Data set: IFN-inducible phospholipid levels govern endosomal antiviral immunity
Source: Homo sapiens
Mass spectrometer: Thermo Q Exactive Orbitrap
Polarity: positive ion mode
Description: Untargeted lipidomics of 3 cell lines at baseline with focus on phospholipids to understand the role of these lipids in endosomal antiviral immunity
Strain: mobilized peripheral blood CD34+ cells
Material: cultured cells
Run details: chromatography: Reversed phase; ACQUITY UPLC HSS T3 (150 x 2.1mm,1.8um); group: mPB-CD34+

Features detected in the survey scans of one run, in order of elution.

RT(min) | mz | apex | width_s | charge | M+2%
12.63 | 978.9400 | 9.1e3 | 4 | - | -
12.63 | 782.7211 | 7.3e3 | 4 | - | -
12.63 | 206.9919 | 6.2e3 | 12 | - | -
12.64 | 141.0918 | 1.7e4 | 13 | - | -
12.64 | 700.5977 | 7.5e3 | 28 | - | -
12.66 | 167.0339 | 6.2e3 | 4 | - | -
12.67 | 515.4233 | 6.0e3 | 6 | - | -
12.69 | 127.1123 | 8.8e3 | 8 | - | -
12.70 | 140.1046 | 9.8e4 | 5 | - | -
12.70 | 225.2092 | 8.1e4 | 52 | - | -
12.70 | 155.1478 | 7.3e4 | 32 | - | -
12.70 | 154.1202 | 6.3e4 | 5 | - | -
12.70 | 252.2280 | 6.1e4 | 46 | - | -
12.70 | 155.1484 | 5.9e4 | 38 | - | -
12.70 | 160.1695 | 5.0e4 | 183 | - | -
12.70 | 186.9953 | 4.9e4 | 15 | - | -
12.70 | 132.1330 | 4.6e4 | 23 | - | -
12.70 | 125.1076 | 4.3e4 | 555 | - | -
12.70 | 136.9402 | 3.7e4 | 5 | - | -
12.70 | 249.2399 | 3.0e4 | 5 | - | -
12.70 | 170.0939 | 2.8e4 | 5 | - | -
12.70 | 227.2062 | 2.6e4 | 49 | - | -
12.70 | 271.2354 | 2.3e4 | 3 | - | -
12.70 | 211.1935 | 2.2e4 | 40 | - | -
12.70 | 155.2076 | 2.0e4 | 17 | - | -
12.70 | 257.2199 | 2.0e4 | 5 | - | -
12.70 | 249.2428 | 1.9e4 | 10 | - | -
12.70 | 196.1575 | 1.8e4 | 24 | - | -
12.70 | 265.2757 | 1.8e4 | 3 | - | -
12.70 | 238.2123 | 1.6e4 | 38 | - | -
12.70 | 382.9491 | 1.6e4 | 21 | - | -
12.70 | 234.9172 | 1.6e4 | 8 | - | -
12.70 | 235.2537 | 1.3e4 | 3 | - | -
12.70 | 578.9023 | 1.3e4 | 33 | - | -
12.70 | 398.9229 | 1.2e4 | 21 | - | -
12.70 | 438.3786 | 1.2e4 | 37 | - | -
12.70 | 291.1892 | 1.0e4 | 5 | - | -
12.70 | 224.0007 | 1.0e4 | 60 | - | -
12.70 | 469.4029 | 1.0e4 | 40 | - | -
12.70 | 235.2219 | 9.8e3 | 5 | - | -
12.70 | 360.2436 | 9.7e3 | 14 | - | -
12.70 | 209.1608 | 9.2e3 | 12 | - | -
12.70 | 355.6876 | 8.9e3 | 7 | - | -
12.70 | 363.2301 | 8.9e3 | 13 | - | -
12.70 | 182.1419 | 8.4e3 | 17 | - | -
12.70 | 254.9825 | 8.4e3 | 7 | - | -
12.70 | 372.3186 | 8.1e3 | 17 | - | -
12.70 | 125.1156 | 7.4e3 | 45 | - | -
12.70 | 548.9126 | 7.2e3 | 5 | - | -
12.70 | 267.2316 | 6.9e3 | 22 | - | -
12.70 | 286.9306 | 6.9e3 | 10 | - | -
12.70 | 548.4663 | 6.2e3 | 14 | - | -
12.70 | 226.0228 | 5.9e3 | 14 | - | -
12.72 | 127.1182 | 2.6e4 | 38 | - | -
12.72 | 127.1191 | 1.8e4 | 3 | - | -
12.72 | 223.1761 | 1.4e4 | 27 | - | -
12.72 | 197.1937 | 8.6e3 | 5 | - | -
12.72 | 170.1479 | 8.4e3 | 21 | - | -
12.72 | 350.0638 | 5.9e3 | 9 | - | -
12.73 | 197.2105 | 8.6e3 | 9 | - | -
12.73 | 255.0176 | 7.8e3 | 10 | - | -
12.73 | 183.1493 | 7.6e3 | 45 | - | -
12.73 | 170.1614 | 7.3e3 | 10 | - | -
12.73 | 257.2668 | 6.9e3 | 7 | - | -
12.75 | 132.1218 | 1.1e4 | 34 | - | -
12.75 | 185.1285 | 7.5e3 | 26 | - | -
12.75 | 351.0012 | 7.4e3 | 10 | - | -
12.75 | 198.1984 | 6.4e3 | 8 | - | -
12.75 | 243.0317 | 6.3e3 | 7 | - | -
12.77 | 141.1329 | 4.6e4 | 23 | - | -
12.77 | 169.1639 | 2.3e4 | 43 | - | -
12.78 | 197.2101 | 8.0e3 | 5 | - | -
12.78 | 194.9605 | 6.2e3 | 6 | - | -
12.80 | 368.2919 | 7.8e3 | 30 | - | -
12.83 | 155.1595 | 4.5e4 | 5 | - | -
12.83 | 452.3211 | 7.3e3 | 7 | - | -
12.83 | 235.1694 | 6.4e3 | 38 | - | -
12.83 | 213.2043 | 6.2e3 | 9 | - | -
12.84 | 530.9813 | 1.7e4 | 10 | - | -
12.84 | 433.0041 | 1.5e4 | 31 | - | -
12.84 | 197.2105 | 8.5e3 | 5 | - | -
12.84 | 376.2174 | 8.3e3 | 8 | - | -
12.84 | 567.3285 | 8.3e3 | 12 | - | -
12.84 | 302.9047 | 8.0e3 | 14 | - | -
12.84 | 189.1386 | 7.2e3 | 11 | - | -
12.84 | 170.1615 | 6.8e3 | 5 | - | -
12.84 | 260.1170 | 6.6e3 | 5 | - | -
12.86 | 197.1937 | 8.2e3 | 16 | - | -
12.86 | 370.2947 | 6.7e3 | 9 | - | -
12.87 | 132.1334 | 3.1e4 | 24 | - | -
12.87 | 637.2847 | 2.3e4 | 33 | - | -
12.87 | 359.1162 | 2.1e4 | 32 | - | -
12.87 | 610.2656 | 1.9e4 | 19 | - | -
12.87 | 628.2320 | 1.7e4 | 28 | - | -
12.87 | 489.2169 | 1.5e4 | 29 | - | -
12.87 | 576.1911 | 1.3e4 | 29 | - | -
12.87 | 722.2608 | 1.1e4 | 24 | - | -
12.87 | 612.2619 | 1.0e4 | 22 | - | -
12.87 | 231.0752 | 1.0e4 | 12 | - | -
12.87 | 491.2137 | 9.3e3 | 29 | - | -
